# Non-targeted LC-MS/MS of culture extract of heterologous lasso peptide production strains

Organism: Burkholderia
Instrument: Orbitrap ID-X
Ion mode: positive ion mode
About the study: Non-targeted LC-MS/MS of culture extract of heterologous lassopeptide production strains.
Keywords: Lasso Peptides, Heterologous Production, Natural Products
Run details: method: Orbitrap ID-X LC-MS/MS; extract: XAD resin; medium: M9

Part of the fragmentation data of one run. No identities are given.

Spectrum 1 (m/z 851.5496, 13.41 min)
m/z 851.548   890 | 709.449   4287 | 567.351   6489 | 425.252   9867 | 283.152   9999 | 141.052   1473.

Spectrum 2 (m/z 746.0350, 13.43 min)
m/z 547.343   2158 | 429.293   654 | 195.006   1649 | 177.115   1456 | 157.125   2068 | 133.088   6611 | 115.077   1566 | 99.082   1109 | 89.061   9999 | 87.045   1351.

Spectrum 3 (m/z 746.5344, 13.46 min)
m/z 547.343   2176 | 221.143   388 | 195.006   453 | 177.115   1369 | 157.125   886 | 133.088   6337 | 115.077   509 | 99.082   398 | 89.061   9999 | 87.045   1248.

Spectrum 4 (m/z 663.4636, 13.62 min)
m/z 663.464   9999 | 607.391   1559 | 551.328   3010 | 495.266   6049 | 439.204   2866 | 383.141   1130 | 327.078   269 | 133.086   240 | 89.059   423 | 87.044   161.

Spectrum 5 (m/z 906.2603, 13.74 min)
m/z 429.089   7939 | 359.028   7187 | 355.070   9999 | 299.062   5458 | 285.010   2981 | 281.052   2678 | 239.095   3747 | 225.043   2822 | 221.085   4724 | 149.045   3610.

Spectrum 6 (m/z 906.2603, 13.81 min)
m/z 430.089   5844 | 429.088   6816 | 360.028   4370 | 359.028   7197 | 356.070   6215 | 355.069   9999 | 299.062   6157 | 239.095   4177 | 221.084   5561 | 149.045   4958.

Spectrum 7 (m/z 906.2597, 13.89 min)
m/z 429.089   7851 | 359.029   7260 | 355.070   9999 | 341.018   2837 | 299.062   5292 | 285.010   2837 | 239.096   3598 | 225.043   2995 | 221.085   4794 | 149.045   3706.

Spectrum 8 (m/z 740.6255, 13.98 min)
m/z 611.485   1267 | 351.281   1164 | 239.153   2885 | 221.143   1285 | 151.151   1166 | 133.088   7299 | 101.061   1241 | 95.087   1584 | 89.061   9999 | 87.045   1553.

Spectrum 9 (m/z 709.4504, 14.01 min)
m/z 664.470   4492 | 608.406   5327 | 552.517   1436 | 552.343   5597 | 551.339   2392 | 496.279   9999 | 495.276   4554 | 440.215   2794 | 439.211   1848 | 89.061   1956.
